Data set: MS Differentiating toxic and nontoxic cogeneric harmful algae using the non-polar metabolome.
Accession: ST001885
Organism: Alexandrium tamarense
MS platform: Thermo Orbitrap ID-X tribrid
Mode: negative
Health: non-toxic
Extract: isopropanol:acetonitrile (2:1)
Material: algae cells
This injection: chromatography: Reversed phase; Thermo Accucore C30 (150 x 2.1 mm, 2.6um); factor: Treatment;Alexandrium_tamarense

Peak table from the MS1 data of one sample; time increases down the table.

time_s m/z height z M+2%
454 1567.977 7.3e4 1 -
454 351.008 8.4e4 - -
455 1649.184 1.2e5 1 50
455 1592.993 1.2e5 1 84
456 593.082 8.2e4 - -
457 351.008 9.9e4 - -
457 1602.122 7.5e4 1 -
458 1571.080 8.9e4 1 62
458 1716.170 9.0e4 1 75
459 1435.992 2.8e5 1 60
459 804.466 7.8e4 - -
460 250.995 1.2e5 - -
460 567.007 7.1e4 - -
460 384.935 1.3e5 - -
460 452.923 1.2e5 - -
462 1616.115 2.6e5 1 46
462 351.008 8.1e4 - -
463 1695.041 3.9e5 1 78
463 1207.754 1.5e5 1 51
463 1413.975 1.5e5 1 56
464 945.720 7.8e4 1 -
465 257.052 1.7e5 - -
466 995.735 1.7e5 1 31
467 1516.085 1.8e5 1 48
467 1313.944 8.0e4 1 -
468 1542.101 2.5e5 1 56
468 1479.149 8.1e4 1 -
468 1621.024 4.0e5 1 75
468 1595.008 2.2e5 1 73
470 1601.126 8.2e4 1 46
472 1630.153 2.6e5 1 70
472 452.923 2.0e5 - -
472 520.911 1.0e5 - -
472 384.935 2.1e5 - -
473 978.464 1.0e5 1 -
474 1703.075 1.6e5 1 94
475 257.052 1.6e5 - -
477 1644.169 3.0e5 1 65
477 747.609 2.8e5 1 29
477 1545.207 7.3e4 1 59
478 351.008 8.2e4 - -
479 1895.250 7.4e4 1 -
482 1687.078 1.9e5 1 66
482 370.994 1.0e5 - -
486 520.911 1.7e5 - -
487 452.923 3.9e5 - -
487 588.897 9.7e4 - -
487 238.932 8.0e4 - -
487 384.935 3.7e5 - -
487 374.906 8.4e4 - -
487 306.919 8.4e4 - -
487 442.894 7.2e4 - -
488 551.034 9.6e4 - -
488 483.045 7.1e4 - -
489 397.889 1.0e5 - -
489 430.996 8.8e4 - -
489 351.008 8.3e4 - -
490 174.956 1.2e5 - -
492 1582.083 9.6e4 1 94
492 351.008 8.1e4 - -
493 1671.048 1.5e5 1 83
493 520.911 1.4e5 - -
493 588.897 7.1e4 - -
494 376.985 9.5e4 - -
495 226.995 1.0e5 - -
496 257.052 2.5e5 - -
496 303.057 8.6e4 - -
497 180.973 3.5e5 - -
497 405.071 1.2e5 - -
497 401.005 9.2e4 - -
497 949.751 7.8e4 1 -
497 345.104 3.5e5 1 -
497 479.091 1.2e5 - -
497 419.032 1.2e5 - -
497 337.029 9.6e4 - -
497 273.017 9.4e4 - -
497 383.014 8.4e4 - -
497 437.043 7.5e4 - -
497 333.018 7.2e4 - -
497 300.098 7.1e4 - -
498 241.011 1.1e5 - -
498 363.024 8.2e4 - -
498 323.013 1.8e5 - -
498 305.023 1.0e5 - -
498 315.007 9.3e4 - -
499 473.005 1.3e5 - -
500 326.988 8.8e4 - -
501 295.001 7.6e4 - -
502 204.989 1.2e5 - -
503 497.025 7.9e4 - -
503 588.897 2.4e5 - -
503 356.998 7.8e4 - -
504 656.885 1.4e5 - -
504 339.007 8.9e4 - -
504 280.986 8.0e4 - -
504 724.873 8.0e4 - -
504 286.993 7.4e4 - -
504 291.008 1.6e5 - -
504 387.026 1.4e5 - -
504 218.989 9.4e4 - -
505 276.992 1.1e5 - -
505 312.992 7.1e4 - -
506 646.856 8.7e4 - -
508 257.052 1.0e5 - -
510 1610.115 1.1e5 1 90
510 533.006 7.9e4 - -
510 383.014 7.2e4 - -
511 943.761 3.8e5 1 24
512 238.932 9.5e4 - -
513 351.008 9.0e4 - -
514 336.993 7.2e4 - -
515 1624.131 1.5e5 1 87
516 641.024 8.0e4 - -
516 1599.119 7.3e4 - -
517 368.999 9.0e4 - -
517 637.010 7.4e4 - -
518 563.032 8.4e4 - -
518 401.005 7.7e4 - -
521 341.004 1.7e5 - -
521 358.994 1.4e5 - -
521 408.992 9.0e4 - -
521 218.989 1.0e5 - -
521 401.005 8.9e4 - -
521 351.008 8.8e4 - -
521 244.986 8.4e4 - -
521 319.001 8.1e4 - -
521 743.033 7.3e4 - -
522 417.017 9.2e4 - -
522 455.014 1.5e5 - -
523 1034.527 1.5e5 1 -
523 383.014 7.3e4 - -
523 397.010 7.8e4 - -
524 433.012 1.0e5 - -
524 353.004 9.5e4 - -
524 485.005 7.7e4 - -
526 442.894 1.9e5 - -
526 469.030 1.3e5 - -
528 578.868 1.4e5 - -
528 368.999 8.5e4 - -
528 568.840 7.2e4 - -
529 537.018 1.1e5 - -
529 646.856 1.1e5 - -
529 724.872 1.1e5 - -
529 656.885 1.9e5 - -
529 226.995 1.2e5 - -
532 531.027 8.1e4 - -
532 351.008 7.7e4 - -
532 383.014 7.5e4 - -
532 319.002 7.1e4 - -
533 1337.869 1.0e5 1 67
537 374.906 1.5e5 - -
537 306.919 1.4e5 - -
537 269.002 8.0e4 - -
538 520.911 4.5e5 1 -
539 619.020 1.0e5 - -
539 651.026 8.6e4 - -
539 647.014 7.1e4 - -
540 487.020 1.6e5 - -
540 194.989 9.8e4 - -
541 510.882 2.0e5 - -
541 714.844 1.0e5 - -
541 580.865 7.6e4 - -
542 512.879 7.5e4 - -
542 303.007 7.3e4 - -
542 724.873 1.3e5 - -
543 792.860 1.1e5 - -
544 300.992 1.0e5 - -
545 578.868 2.0e5 - -
545 209.004 8.9e4 - -
545 646.856 1.4e5 - -
545 264.991 7.1e4 - -
547 588.897 3.4e5 - -
547 308.998 1.5e5 - -
547 284.997 7.8e4 - -
547 351.008 8.6e4 - -
547 490.995 7.9e4 - -
547 356.998 7.1e4 - -
548 1062.559 9.4e4 - -
548 194.989 7.9e4 - -
548 656.885 2.1e5 - -
548 555.007 9.2e4 - -
549 259.002 1.5e5 - -
549 262.995 7.3e4 - -
550 615.045 7.7e4 - -
550 565.011 8.8e4 - -
550 481.030 7.8e4 - -
551 519.027 1.2e5 - -
551 733.029 7.6e4 - -
552 158.975 2.4e5 - -
552 415.021 8.3e4 - -
552 782.831 7.5e4 - -
553 743.034 8.0e4 - -
553 444.891 7.4e4 - -
556 579.027 9.0e4 - -
557 356.998 7.9e4 - -
558 391.001 1.5e5 - -
558 629.024 7.6e4 - -
560 467.014 1.0e5 - -
560 415.001 8.5e4 - -
560 677.042 7.6e4 - -
562 238.995 8.0e4 - -
563 318.982 7.3e4 - -
563 351.008 8.9e4 - -
564 368.999 8.9e4 - -
565 200.998 8.2e4 - -
565 675.046 7.6e4 - -
566 583.038 1.0e5 - -
566 403.001 8.7e4 - -
566 423.007 1.5e5 - -
566 435.007 1.1e5 - -
566 180.989 1.0e5 - -
566 647.052 8.8e4 - -
566 452.998 7.5e4 - -
566 693.036 7.4e4 - -
567 593.082 1.6e5 - -
567 445.012 8.3e4 - -
567 501.036 9.3e4 - -
568 405.017 1.8e5 - -
568 551.037 9.4e4 - -
568 627.045 7.8e4 - -
568 437.023 1.4e5 - -
568 401.005 9.6e4 - -
568 559.020 7.8e4 - -
569 515.016 8.6e4 - -
569 613.029 8.3e4 - -
570 451.002 9.7e4 - -
570 499.021 8.6e4 - -
570 665.042 7.9e4 - -
571 615.008 7.9e4 - -
571 1665.958 1.6e5 - -
571 601.029 1.2e5 - -
571 683.032 8.9e4 - -
571 761.061 7.3e4 - -
571 377.004 7.2e4 - -
572 597.054 8.4e4 - -
572 368.999 7.6e4 - -
574 661.030 8.4e4 - -
576 268.986 1.0e5 - -
576 549.018 8.8e4 - -
577 368.998 9.6e4 - -
577 350.988 9.8e4 - -
577 401.005 8.4e4 - -
578 551.037 1.1e5 - -
578 283.001 9.9e4 - -
578 320.998 8.9e4 - -
578 527.016 7.3e4 - -
578 465.018 1.2e5 - -
578 351.008 8.6e4 - -
578 248.996 8.0e4 - -
579 643.039 7.8e4 - -
580 697.048 9.1e4 - -
580 611.033 8.7e4 - -
580 194.989 8.8e4 - -
581 633.036 1.0e5 - -
581 1565.964 2.4e5 - -
581 440.998 1.1e5 - -
582 679.020 8.7e4 - -
582 338.988 8.0e4 - -
582 715.039 7.6e4 - -
583 401.005 7.9e4 - -
583 173.435 8.6e4 - -
583 368.998 8.0e4 - -
588 176.998 7.3e4 - -
590 356.998 7.5e4 - -
590 368.999 7.3e4 - -
590 418.996 7.4e4 - -
593 629.043 9.0e4 - -
600 695.031 7.2e4 - -
601 173.435 7.4e4 - -
608 609.557 8.3e4 - -
615 567.007 7.4e4 - -
616 368.999 7.3e4 - -
617 173.435 7.7e4 - -
619 661.068 8.7e4 - -
623 502.850 7.2e4 - -
624 597.079 7.2e4 - -
626 631.040 8.9e4 - -
626 173.435 7.8e4 - -
630 173.436 7.3e4 - -
632 638.824 9.1e4 - -
632 432.865 8.1e4 - -
637 716.841 1.2e5 - -
641 444.891 1.1e5 - -
643 636.827 1.5e5 - -
643 1466.973 9.4e4 - -
644 401.005 8.9e4 - -
646 595.082 1.2e5 - -
650 442.894 3.0e5 - -
650 643.059 8.6e4 - -
650 173.435 8.1e4 - -
651 500.853 1.0e5 - -
655 1666.960 7.2e4 - -
657 774.799 8.9e4 - -
658 218.989 8.7e4 - -
659 173.436 8.0e4 - -
660 908.778 9.4e4 - -
660 671.090 8.0e4 - -
664 645.056 9.8e4 - -
664 570.837 9.7e4 - -
665 510.882 3.7e5 - -
666 637.129 8.3e4 - -
668 578.868 3.6e5 - -
670 657.074 9.9e4 - -
672 772.802 1.4e5 - -
672 173.435 8.3e4 - -
673 706.812 8.6e4 - -
674 512.879 1.3e5 - -
675 673.087 8.0e4 - -
676 850.819 2.3e5 - -
676 401.005 7.2e4 - -
678 714.844 3.5e5 - -
679 852.816 8.1e4 - -
680 611.095 9.6e4 - -
681 173.436 7.7e4 - -
681 356.998 7.8e4 - -
683 646.856 3.5e5 1 -
683 374.906 2.0e5 - -
683 842.787 8.2e4 - -
684 782.831 3.1e5 - -
685 648.853 1.3e5 - -
685 623.113 1.2e5 - -
685 581.526 8.9e4 - -
685 376.903 8.1e4 - -
687 704.815 1.4e5 - -
689 625.110 9.6e4 - -
689 173.435 7.3e4 - -
690 568.839 1.2e5 - -
692 609.098 9.5e4 - -
693 306.919 1.9e5 - -
693 1765.951 9.3e4 - -
695 659.071 1.0e5 - -
697 580.865 1.3e5 - -
697 840.790 1.1e5 - -
700 784.828 9.4e4 - -
701 986.794 1.2e5 - -
701 685.864 8.5e4 - -
702 918.806 1.9e5 - -
702 889.827 8.2e4 - -
702 1122.769 7.3e4 - -
702 719.858 1.3e5 - -
702 753.852 1.1e5 - -
702 855.833 1.0e5 - -
702 1054.781 8.2e4 - -
703 657.888 1.6e5 - -
703 453.927 1.2e5 - -
703 787.846 1.1e5 - -
703 1059.796 8.8e4 - -
703 651.870 8.7e4 - -
703 1093.790 8.3e4 - -
703 536.885 7.9e4 - -
703 449.023 7.8e4 - -
704 259.002 1.4e5 - -
704 519.027 1.0e5 - -
704 173.435 8.4e4 - -
704 341.004 1.3e5 - -
704 437.023 1.1e5 - -
704 827.356 9.7e4 - -
704 991.809 8.8e4 - -
704 451.039 8.2e4 - -
704 401.005 7.9e4 - -
704 351.008 7.8e4 - -
704 1025.802 7.6e4 - -
705 1064.810 3.2e5 1 -
705 690.879 2.3e5 - -
705 1200.785 1.7e5 1 -
705 291.008 1.4e5 - -
705 455.014 1.4e5 - -
705 192.989 1.3e5 - -
705 355.019 1.2e5 - -
705 387.026 1.2e5 - -
705 440.998 9.3e4 - -
705 622.891 9.2e4 - -
705 368.999 8.8e4 - -
705 672.859 8.4e4 - -
705 1302.767 8.3e4 - -
705 194.989 8.3e4 - -
705 333.018 7.7e4 - -
705 276.992 7.6e4 - -
705 236.979 7.5e4 - -
705 233.005 7.5e4 - -
705 957.815 7.2e4 1 -
705 303.007 7.1e4 - -
705 996.823 4.5e5 1 -
705 758.866 2.6e5 - -
705 1336.761 1.3e5 - -
705 1268.773 1.2e5 - -
705 821.840 1.0e5 - -
705 923.821 9.0e4 - -
705 583.038 8.5e4 - -
705 326.988 7.9e4 - -
705 383.014 7.7e4 - -
705 273.017 7.5e4 - -
705 209.004 7.4e4 - -
705 497.025 7.2e4 - -
706 180.973 2.8e5 - -
706 826.854 2.6e5 1 -
706 1132.798 2.4e5 1 -
706 894.841 2.2e5 - -
706 1030.816 1.7e5 - -
706 1098.804 1.5e5 - -
